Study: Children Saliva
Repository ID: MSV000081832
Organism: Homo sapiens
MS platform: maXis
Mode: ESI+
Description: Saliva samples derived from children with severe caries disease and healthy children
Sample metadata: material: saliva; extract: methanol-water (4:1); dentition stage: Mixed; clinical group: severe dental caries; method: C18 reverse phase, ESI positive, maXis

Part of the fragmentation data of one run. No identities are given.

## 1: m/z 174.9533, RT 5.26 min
ions = [(169.9457, 30), (168.9444, 21), (153.1837, 8), (152.9404, 35), (151.9376, 59), (150.9451, 39), (149.9411, 14), (134.9240, 25), (133.9691, 19), (133.9294, 100), (131.9288, 31), (130.0836, 5), (120.9064, 17), (92.9021, 43)]

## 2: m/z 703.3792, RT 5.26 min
ions = [(673.3591, 10), (655.9210, 13), (622.5721, 14), (622.3719, 14), (397.6975, 11), (360.2017, 14), (359.2029, 74), (301.1624, 10), (284.1556, 15), (283.1472, 44), (275.8347, 10), (207.0999, 77), (178.0911, 27), (177.0876, 100)]

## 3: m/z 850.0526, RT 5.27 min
ions = [(850.0483, 55), (830.2401, 14), (808.9845, 18), (808.1199, 10), (808.0038, 100), (780.9868, 14), (763.5606, 15), (735.0348, 11), (693.9880, 15), (675.9727, 12), (521.8984, 10), (371.9361, 14), (352.4065, 10), (225.9441, 18)]

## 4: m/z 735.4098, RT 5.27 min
ions = [(705.3919, 8), (704.3861, 29), (703.3853, 100), (674.3857, 6), (673.3721, 11), (377.2160, 11), (360.2097, 12), (359.2034, 73), (284.1523, 10), (283.1510, 91), (253.1384, 10), (208.1030, 5), (207.0991, 60), (177.0882, 39)]

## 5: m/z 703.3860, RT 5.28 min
ions = [(653.6476, 17), (640.8634, 19), (605.0505, 23), (579.9727, 16), (473.7602, 20), (469.4922, 24), (377.2146, 20), (359.2061, 85), (329.1963, 32), (283.1503, 100), (246.2527, 17), (207.0965, 74), (177.1199, 20), (177.0887, 61)]

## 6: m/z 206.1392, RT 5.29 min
ions = [(206.1422, 100), (188.1123, 14), (184.0462, 15), (113.9630, 15)]

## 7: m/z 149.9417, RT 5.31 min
ions = [(131.9290, 100), (128.9628, 11), (121.9660, 11), (108.9568, 14), (100.0203, 24)]

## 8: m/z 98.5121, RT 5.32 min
ions = [(87.0032, 100), (83.0095, 5), (77.0005, 24)]

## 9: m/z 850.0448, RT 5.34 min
ions = [(850.0465, 47), (811.0146, 8), (808.9994, 13), (808.1408, 14), (808.0076, 100), (706.0482, 10), (697.6566, 8), (676.8945, 9), (388.9860, 9), (360.2914, 11), (339.9382, 14), (309.8076, 9), (264.8982, 9), (175.9848, 14)]

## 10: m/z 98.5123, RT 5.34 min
ions = [(90.0885, 5), (90.0054, 20), (87.0044, 100), (77.9990, 72)]

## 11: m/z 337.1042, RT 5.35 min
ions = [(337.1044, 100), (335.2157, 11), (322.2783, 8), (320.8207, 9), (317.2014, 11), (297.0074, 9), (296.2596, 9), (295.0247, 9), (285.7962, 10), (272.0978, 8), (260.0647, 10), (245.8625, 14), (218.0815, 12), (172.9621, 10)]

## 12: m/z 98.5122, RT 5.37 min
ions = [(96.0086, 14), (90.9504, 5), (90.0073, 19), (88.0235, 11), (87.0033, 100), (86.0025, 4), (82.9941, 23), (77.9994, 11)]

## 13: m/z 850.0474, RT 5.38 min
ions = [(850.0471, 42), (847.6677, 12), (809.0277, 37), (808.0010, 100), (790.3272, 12), (727.6345, 12), (675.9755, 12), (543.9554, 16), (525.6451, 13), (314.7907, 17), (279.9585, 12), (248.9238, 15), (241.8411, 13), (232.9991, 16)]

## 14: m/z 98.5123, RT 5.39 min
ions = [(96.0087, 10), (87.0049, 100), (83.0152, 6), (79.0009, 23)]

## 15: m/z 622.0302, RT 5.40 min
ions = [(622.0302, 100), (572.9063, 3), (557.9977, 3), (556.8649, 3), (540.0098, 11), (477.9895, 3), (393.9619, 3), (331.9516, 3), (311.9542, 3), (291.9732, 4), (283.1615, 3), (254.9299, 3), (231.1285, 3), (95.0849, 3)]

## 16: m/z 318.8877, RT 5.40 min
ions = [(303.1380, 25), (302.1461, 22), (295.8705, 73), (294.9044, 23), (278.0255, 26), (277.8617, 40), (272.8571, 100), (259.8626, 31), (254.8420, 23), (244.8553, 26), (236.8276, 22), (236.0042, 23), (190.8376, 32), (186.1114, 33)]

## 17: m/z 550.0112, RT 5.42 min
ions = [(539.5040, 17), (538.5051, 44), (529.4970, 11), (527.9918, 12), (527.5185, 11), (526.9901, 100), (526.5023, 19), (525.9970, 14), (470.9907, 12), (446.1180, 12), (321.9237, 10), (217.0535, 10), (195.0946, 10), (115.9588, 26)]

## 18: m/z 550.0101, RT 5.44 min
ions = [(538.5057, 24), (527.4860, 33), (526.9889, 100), (508.9964, 21), (453.9408, 16), (415.1133, 12), (375.4545, 15), (356.7794, 12), (332.9151, 11), (304.2012, 16), (273.9102, 11), (250.9151, 15), (115.9592, 51), (95.0109, 15)]

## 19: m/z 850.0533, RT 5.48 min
ions = [(850.0438, 53), (809.9780, 17), (809.0062, 25), (808.0045, 100), (804.0628, 15), (744.3348, 17), (675.9758, 29), (655.9757, 16), (637.0044, 16), (563.9739, 15), (546.3756, 17), (496.3220, 16), (299.9258, 34), (184.0689, 14)]

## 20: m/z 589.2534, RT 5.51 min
ions = [(589.2502, 100), (573.2339, 18), (500.2187, 34), (499.2050, 94), (499.1609, 11), (433.1881, 13), (428.8613, 12), (331.0208, 66), (313.0131, 57), (311.0146, 32), (264.2783, 12), (235.0112, 12), (187.0219, 20), (115.0532, 12)]

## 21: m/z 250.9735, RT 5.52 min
ions = [(245.9649, 40), (231.1811, 32), (227.9610, 45), (227.9253, 29), (227.1176, 30), (226.9683, 34), (209.9504, 33), (177.0588, 55), (172.0674, 39), (144.9611, 29), (115.9603, 100), (111.1155, 47), (109.1078, 49), (83.0850, 48)]

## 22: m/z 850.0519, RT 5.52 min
ions = [(833.3824, 22), (810.0278, 34), (809.0123, 21), (808.0034, 100), (727.0101, 19), (695.9440, 25), (675.9910, 30), (658.8370, 28), (540.6248, 25), (529.9953, 19), (389.1848, 19), (296.8961, 21), (231.8518, 20), (124.1227, 19)]

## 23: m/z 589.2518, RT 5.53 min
ions = [(589.2573, 50), (549.9511, 10), (502.2136, 11), (501.1943, 15), (500.2164, 20), (499.2105, 100), (492.0286, 13), (463.6741, 10), (331.0182, 44), (313.0122, 29), (229.0040, 10), (200.9524, 10), (171.0910, 10), (115.9603, 13)]

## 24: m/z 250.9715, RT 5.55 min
ions = [(229.9971, 36), (227.9565, 100), (226.9240, 22), (215.0510, 18), (212.0009, 17), (210.9734, 29), (209.9454, 44), (209.1872, 18), (186.9464, 18), (133.9793, 16), (117.9571, 26), (115.9590, 42), (114.9630, 20), (113.9643, 18)]

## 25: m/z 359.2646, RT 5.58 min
ions = [(342.2520, 14), (318.1038, 16), (316.1127, 16), (300.2554, 14), (299.2326, 100), (256.2239, 67), (230.1308, 13), (207.0943, 13), (195.0771, 15), (167.9448, 19), (166.9411, 14), (133.0332, 17), (113.0338, 48), (88.0408, 29)]

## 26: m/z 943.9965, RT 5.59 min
ions = [(944.0005, 100), (861.6723, 41), (841.2048, 26), (798.8413, 25), (784.3181, 24), (768.4849, 27), (696.0629, 25), (556.9905, 25), (509.3975, 26), (469.0131, 25), (439.2726, 27), (369.6733, 26), (338.1990, 26), (303.9174, 27)]

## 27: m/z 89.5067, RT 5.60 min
ions = [(87.0039, 100), (86.0082, 22), (79.0174, 21)]

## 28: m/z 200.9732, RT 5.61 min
ions = [(200.9758, 30), (193.1251, 25), (182.9619, 34), (164.9035, 24), (160.9621, 32), (159.9681, 100), (158.9570, 28), (158.9470, 28), (157.9947, 23), (138.9686, 23), (137.9598, 21), (128.9425, 20), (115.9790, 39), (114.9762, 31)]

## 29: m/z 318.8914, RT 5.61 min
ions = [(317.2109, 72), (317.0887, 33), (295.8658, 100), (281.9363, 37), (266.9879, 37), (259.9107, 37), (259.8654, 39), (254.8417, 52), (242.1017, 38), (236.8347, 43), (233.0992, 34), (211.8821, 35), (180.8383, 45), (179.0704, 39)]

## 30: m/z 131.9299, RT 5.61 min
ions = [(131.9316, 100), (122.9636, 16), (122.1645, 3), (122.0205, 16), (108.0116, 19), (90.9042, 12)]

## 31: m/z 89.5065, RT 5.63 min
ions = [(87.0063, 100), (77.9993, 37)]

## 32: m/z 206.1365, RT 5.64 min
ions = [(206.1363, 100), (192.9213, 9), (188.1281, 17), (184.0006, 14), (181.9201, 21), (172.0099, 17), (170.1232, 24), (166.9541, 19), (157.9625, 15), (131.9767, 19)]

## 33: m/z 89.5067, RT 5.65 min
ions = [(87.0046, 100), (83.1099, 5), (82.9953, 13), (82.9741, 8), (77.9995, 21)]

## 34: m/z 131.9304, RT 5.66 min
ions = [(131.9313, 100), (118.9109, 8), (114.9668, 9), (113.9615, 30), (113.0577, 11), (108.0145, 19), (99.0053, 16), (90.9028, 33), (89.9070, 9)]

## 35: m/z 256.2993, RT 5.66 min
ions = [(256.3016, 100), (254.1554, 7), (245.0347, 7), (243.9315, 6), (228.8906, 8), (206.8795, 8), (202.9808, 7), (183.1759, 11), (161.1290, 5), (129.0900, 10), (113.9644, 8), (111.0773, 6), (107.0861, 11), (85.1023, 6)]

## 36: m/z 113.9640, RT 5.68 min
ions = [(113.9635, 100), (90.9474, 7), (87.0238, 6), (85.9441, 6)]

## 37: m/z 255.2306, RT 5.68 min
ions = [(247.0494, 61), (237.2145, 98), (237.1871, 90), (232.9445, 47), (231.8452, 45), (196.1782, 59), (194.9836, 57), (193.9643, 42), (172.8494, 57), (153.1336, 100), (150.0972, 76), (139.9917, 60), (137.1408, 72), (109.1019, 88)]

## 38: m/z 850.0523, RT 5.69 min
ions = [(850.0606, 47), (809.0045, 47), (807.9957, 100), (717.8855, 15), (678.2366, 13), (567.0785, 12), (564.9756, 14), (522.6652, 18), (445.1170, 14), (359.9450, 17), (319.9302, 12), (288.3389, 16), (231.0373, 16), (184.0739, 13)]

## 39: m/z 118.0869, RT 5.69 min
ions = [(118.0853, 100), (85.9451, 10)]

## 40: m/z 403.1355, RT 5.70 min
ions = [(403.1328, 21), (398.1265, 15), (380.1168, 63), (375.1132, 14), (362.1106, 15), (339.0853, 16), (300.1602, 19), (259.1361, 24), (241.1243, 26), (212.9342, 13), (211.9309, 40), (193.9191, 27), (131.9743, 18), (113.9623, 100)]

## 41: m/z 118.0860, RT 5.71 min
ions = [(118.0865, 100), (110.0101, 16)]

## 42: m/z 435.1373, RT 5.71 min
ions = [(430.1334, 53), (412.1678, 22), (412.1263, 100), (386.4516, 17), (351.0874, 17), (335.2107, 17), (322.0858, 19), (305.1055, 18), (269.0975, 17), (233.9644, 23), (204.0587, 19), (203.0414, 18), (195.0692, 26), (170.9879, 21)]

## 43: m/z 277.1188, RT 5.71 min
ions = [(277.1229, 100), (237.1789, 6), (235.9907, 7), (231.9268, 14), (168.9955, 10), (165.1649, 13), (128.1184, 8), (99.9879, 10)]

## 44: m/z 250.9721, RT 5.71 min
ions = [(249.1827, 66), (245.9659, 11), (209.9552, 18), (195.0000, 16), (191.0777, 12), (186.9210, 15), (177.1531, 11), (176.1185, 20), (162.0999, 55), (161.0964, 100), (159.0630, 13), (133.9692, 13), (115.9539, 18), (113.9636, 16)]

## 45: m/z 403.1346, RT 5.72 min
ions = [(398.1289, 72), (381.1294, 27), (380.1154, 100), (362.1082, 61), (357.1058, 40), (321.0814, 28), (300.1641, 43), (282.1537, 27), (260.1386, 23), (259.1370, 40), (241.1235, 86), (211.9322, 96), (193.9204, 35), (113.9631, 66)]

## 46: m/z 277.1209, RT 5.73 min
ions = [(277.1228, 100), (272.8464, 13), (261.2175, 10), (255.8463, 6), (253.8943, 13), (235.1751, 20), (211.9874, 13), (209.8578, 4), (208.1180, 16), (206.9759, 14), (193.1123, 16), (183.1840, 9), (167.9965, 7), (83.0880, 20)]

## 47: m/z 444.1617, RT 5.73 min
ions = [(403.1353, 60), (398.1283, 37), (381.1181, 13), (380.1189, 100), (363.1036, 12), (362.1149, 20), (321.0804, 12), (300.1630, 25), (259.1357, 27), (242.1254, 18), (241.1285, 20), (211.9320, 49), (193.9187, 51), (113.9647, 42)]

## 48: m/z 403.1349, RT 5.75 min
ions = [(399.1323, 24), (398.1271, 27), (381.1264, 29), (380.1173, 90), (362.1153, 32), (357.1021, 24), (339.0853, 22), (321.0854, 24), (300.1620, 72), (277.1497, 33), (259.1318, 74), (241.1231, 54), (211.9306, 71), (113.9640, 100)]

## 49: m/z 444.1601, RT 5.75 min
ions = [(405.1392, 36), (404.1506, 26), (403.1325, 99), (400.1316, 32), (398.1333, 62), (380.1206, 100), (362.1120, 49), (359.1083, 20), (277.1497, 32), (259.1380, 36), (242.1345, 19), (241.1245, 28), (211.9339, 45), (113.9607, 26)]

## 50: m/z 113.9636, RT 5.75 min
ions = [(113.9643, 100), (90.9464, 5)]

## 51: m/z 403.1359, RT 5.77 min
ions = [(403.1395, 37), (401.2896, 34), (380.1208, 100), (362.1080, 54), (347.0393, 40), (345.0574, 36), (339.1014, 52), (282.1482, 36), (259.1069, 32), (253.0506, 35), (211.9326, 75), (193.8961, 40), (185.0295, 36), (113.9640, 85)]

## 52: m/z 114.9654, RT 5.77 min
ions = [(108.9589, 100), (105.9316, 76), (103.9586, 57), (99.9496, 96), (91.9490, 86), (90.9473, 99)]

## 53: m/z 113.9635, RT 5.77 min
ions = [(113.9632, 100), (100.9416, 3), (90.9471, 5)]

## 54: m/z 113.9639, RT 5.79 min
ions = [(113.9625, 100), (104.0121, 18), (90.9467, 20), (84.9389, 20)]

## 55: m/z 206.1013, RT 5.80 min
ions = [(195.0795, 10), (190.0014, 4), (188.0005, 100), (183.1725, 23), (174.9790, 5), (164.9849, 25), (162.9903, 4), (161.9526, 4), (157.9783, 5), (116.9594, 6), (102.0555, 6), (95.0865, 5), (85.1036, 5), (81.0667, 5)]

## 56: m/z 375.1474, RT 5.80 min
ions = [(354.1100, 16), (353.1045, 22), (328.1505, 17), (309.1136, 45), (265.2282, 17), (257.2585, 14), (257.2133, 53), (257.1621, 15), (255.0985, 20), (223.0773, 16), (192.9782, 100), (191.9835, 13), (174.9690, 23), (130.0042, 13)]

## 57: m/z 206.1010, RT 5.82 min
ions = [(195.0830, 100), (187.9989, 86), (183.1779, 15), (174.1152, 12), (168.9573, 12), (165.9351, 15), (164.9811, 16), (164.9665, 15), (157.9850, 11), (146.9717, 30), (140.9780, 14), (110.1105, 12), (109.1023, 15), (95.0824, 16)]

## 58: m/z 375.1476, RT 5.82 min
ions = [(368.9220, 25), (357.1149, 39), (353.1010, 44), (335.0885, 25), (315.1681, 33), (292.1085, 35), (273.0526, 21), (262.0327, 32), (257.2100, 100), (210.0278, 21), (209.9428, 21), (192.9791, 69), (148.9935, 25), (146.9695, 23)]

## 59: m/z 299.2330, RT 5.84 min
ions = [(299.2297, 33), (257.2262, 19), (256.2232, 100), (243.1323, 12), (222.9721, 17), (217.9438, 13), (172.9497, 11), (171.0936, 11), (164.1481, 15), (159.0026, 15), (131.9297, 25), (113.1265, 15), (113.0362, 20), (88.0390, 63)]

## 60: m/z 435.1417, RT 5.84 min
ions = [(431.1368, 65), (430.1358, 63), (412.1239, 95), (408.1139, 46), (407.1139, 46), (394.1095, 42), (389.0968, 58), (372.0882, 40), (353.0899, 100), (353.0571, 37), (351.0823, 73), (333.0440, 33), (275.0020, 38), (260.0610, 35)]

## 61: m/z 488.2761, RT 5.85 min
ions = [(472.2202, 36), (359.1985, 34), (349.7617, 36), (315.1792, 37), (299.0793, 37), (283.1545, 100), (253.1388, 54), (239.1526, 36), (237.1054, 38), (230.8288, 48), (223.1283, 47), (207.0995, 69), (163.0696, 47), (115.9592, 42)]

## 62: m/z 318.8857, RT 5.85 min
ions = [(297.9023, 36), (297.8626, 35), (295.9617, 33), (294.0149, 38), (277.8567, 29), (272.8551, 100), (256.8392, 40), (254.8516, 53), (217.8581, 35), (208.8364, 33), (197.8698, 44), (192.8824, 43), (189.8370, 35), (164.0903, 34)]

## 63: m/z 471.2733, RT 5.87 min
ions = [(448.6920, 16), (445.9010, 17), (433.2176, 16), (433.0315, 21), (427.2067, 17), (425.3458, 16), (422.9807, 21), (269.2328, 31), (268.2288, 100), (266.1248, 17), (215.8080, 15), (184.0337, 16), (181.1185, 19), (100.0401, 20)]

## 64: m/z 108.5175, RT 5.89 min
ions = [(98.0161, 67), (90.9045, 48), (87.0049, 100), (86.0044, 51), (79.0148, 54)]

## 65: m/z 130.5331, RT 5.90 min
ions = [(122.0088, 31), (121.9779, 63), (119.0114, 71), (113.9620, 51), (111.0150, 100), (95.0493, 65), (79.0032, 73)]

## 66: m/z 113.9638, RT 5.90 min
ions = [(113.9637, 100), (100.9427, 3), (90.9476, 9), (86.0638, 4)]

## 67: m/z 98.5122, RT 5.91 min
ions = [(96.0104, 58), (87.0042, 71), (77.9989, 100)]

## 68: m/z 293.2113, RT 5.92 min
ions = [(293.2104, 100), (291.2272, 11), (271.8367, 15), (269.0032, 16), (251.9774, 17), (250.9722, 17), (247.9961, 17), (227.9560, 14), (196.1507, 16), (183.0077, 11), (165.1317, 12), (123.1187, 14), (115.9616, 24), (112.9681, 12)]

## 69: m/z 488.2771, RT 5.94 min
ions = [(453.7153, 9), (399.8919, 9), (377.2325, 10), (359.2073, 11), (315.1772, 21), (285.1627, 11), (283.1508, 100), (269.1350, 19), (253.1374, 53), (239.1211, 28), (237.1143, 15), (209.1149, 18), (207.0974, 61), (177.0862, 85)]

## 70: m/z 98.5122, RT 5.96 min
ions = [(96.0066, 24), (90.0091, 78), (87.0041, 100), (82.9942, 33), (77.9972, 85)]

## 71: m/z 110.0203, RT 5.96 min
ions = [(110.0201, 100), (99.0131, 23), (96.0088, 10), (90.0063, 7), (87.0043, 49), (86.0077, 4), (83.8649, 6), (78.0008, 14)]

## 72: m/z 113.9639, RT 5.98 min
ions = [(113.9626, 100), (108.9606, 5), (90.9500, 8), (86.0592, 6)]

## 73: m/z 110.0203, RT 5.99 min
ions = [(110.0207, 100), (101.0513, 5), (99.9479, 7), (99.0121, 55), (98.9612, 3), (98.0901, 3), (98.0137, 26), (96.0137, 12), (90.0068, 27), (87.0035, 70), (77.9978, 9)]

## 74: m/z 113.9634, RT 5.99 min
ions = [(113.9638, 100), (100.9358, 7), (90.9489, 7)]

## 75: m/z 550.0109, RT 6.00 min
ions = [(539.5095, 23), (538.5034, 37), (536.9931, 26), (527.5001, 29), (526.9950, 100), (525.9871, 17), (522.3900, 20), (517.9705, 16), (510.9150, 19), (508.9738, 16), (363.1269, 15), (228.1190, 17), (115.9539, 31), (113.9631, 15)]

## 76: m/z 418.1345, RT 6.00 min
ions = [(418.1372, 50), (414.1367, 20), (413.1281, 24), (395.1149, 100), (379.1014, 10), (377.1067, 83), (295.1412, 12), (258.1868, 11), (236.9353, 14), (208.9176, 9), (162.9270, 12), (159.1330, 10), (154.9503, 15), (144.9568, 23)]

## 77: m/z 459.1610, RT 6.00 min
ions = [(437.1528, 12), (436.1458, 20), (419.1333, 30), (418.1339, 100), (414.1285, 14), (413.1292, 45), (395.1221, 67), (378.1093, 21), (377.1070, 57), (295.1329, 16), (244.9432, 17), (226.9316, 32), (208.9207, 11), (167.9736, 12)]

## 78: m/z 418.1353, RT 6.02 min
ions = [(413.1284, 85), (396.1212, 36), (395.1200, 100), (378.1059, 79), (377.1093, 78), (375.1098, 37), (332.1252, 37), (295.1366, 61), (259.1728, 38), (246.9412, 42), (226.9253, 57), (167.9717, 40), (162.9660, 48), (157.0354, 46)]

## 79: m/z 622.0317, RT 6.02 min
ions = [(622.0304, 100), (560.4003, 4), (540.0065, 12), (477.9862, 10), (457.9883, 4), (420.1753, 4), (413.9801, 5), (352.9438, 3), (307.2748, 5), (289.9374, 3), (267.9368, 7), (254.9896, 5), (248.9824, 6), (228.9089, 3)]

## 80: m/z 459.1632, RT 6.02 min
ions = [(436.1406, 27), (418.1313, 100), (415.1343, 19), (414.1361, 14), (413.1289, 47), (396.1166, 16), (395.1160, 32), (378.1092, 17), (377.1078, 80), (295.1322, 23), (244.9378, 20), (236.9285, 18), (226.9292, 30), (208.9232, 16)]

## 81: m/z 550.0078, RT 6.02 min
ions = [(538.9894, 23), (538.5042, 17), (527.4906, 28), (526.9960, 100), (517.9769, 11), (508.9864, 16), (485.2727, 15), (453.1939, 12), (410.8760, 11), (371.8474, 12), (361.1406, 11), (184.0779, 18), (181.0644, 12), (115.9603, 28)]

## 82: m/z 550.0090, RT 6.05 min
ions = [(539.5161, 15), (538.4957, 17), (537.5022, 15), (527.4894, 21), (526.9939, 100), (513.7997, 15), (493.2837, 16), (472.7974, 15), (419.2003, 15), (341.9385, 15), (299.2542, 14), (250.9209, 16), (216.9665, 17), (115.9591, 42)]

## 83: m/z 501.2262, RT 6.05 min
ions = [(501.2271, 100), (499.1772, 36), (444.1202, 12), (419.1222, 10), (394.7343, 17), (378.2165, 10), (333.3476, 11), (333.0361, 60), (297.0330, 14), (260.8483, 10), (245.1878, 11), (239.0392, 13), (177.0856, 18), (139.0761, 10)]

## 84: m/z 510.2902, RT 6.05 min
ions = [(440.2226, 18), (430.9941, 28), (411.8495, 24), (400.1406, 23), (379.9960, 18), (365.1666, 30), (284.1521, 41), (283.1476, 61), (270.9999, 19), (258.0241, 25), (253.1426, 17), (207.0968, 100), (177.0846, 72), (163.0762, 21)]

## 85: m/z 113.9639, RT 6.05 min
ions = [(113.9630, 100), (111.0520, 1), (110.9314, 2), (100.9439, 6), (90.9483, 7), (83.0602, 5)]

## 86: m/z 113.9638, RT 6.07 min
ions = [(113.9635, 100), (100.9386, 4), (90.9486, 5)]

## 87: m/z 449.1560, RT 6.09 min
ions = [(446.1469, 14), (444.1545, 42), (427.1447, 26), (426.1419, 100), (421.1349, 15), (408.1394, 21), (403.1201, 12), (402.1219, 12), (367.1076, 21), (245.0470, 13), (184.0721, 12), (178.1160, 11), (161.9761, 16), (161.0394, 15)]

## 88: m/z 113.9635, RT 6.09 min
ions = [(113.9632, 100), (100.9772, 3), (96.9377, 4)]

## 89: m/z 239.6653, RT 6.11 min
ions = [(218.1378, 100), (217.1075, 49), (203.1042, 49), (199.9867, 61), (199.9770, 54), (199.0064, 41), (190.1700, 40), (167.0872, 56), (164.9549, 52), (162.9989, 45), (138.1400, 55), (132.9602, 51), (123.1198, 39), (97.1021, 56)]

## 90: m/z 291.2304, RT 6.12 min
ions = [(250.9761, 63), (249.1828, 57), (246.9654, 65), (245.9609, 70), (235.0980, 61), (228.9306, 59), (227.9592, 63), (224.1208, 80), (217.8556, 70), (210.8302, 58), (129.1289, 68), (120.9097, 100), (115.9605, 61), (107.0263, 59)]

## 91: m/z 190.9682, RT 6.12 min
ions = [(190.9719, 17), (173.0410, 25), (168.9521, 40), (168.9232, 27), (167.9724, 17), (167.9434, 18), (160.0373, 12), (151.9340, 31), (150.9347, 42), (149.9407, 100), (149.0194, 26), (131.9281, 16), (130.9214, 28), (95.0489, 22)]
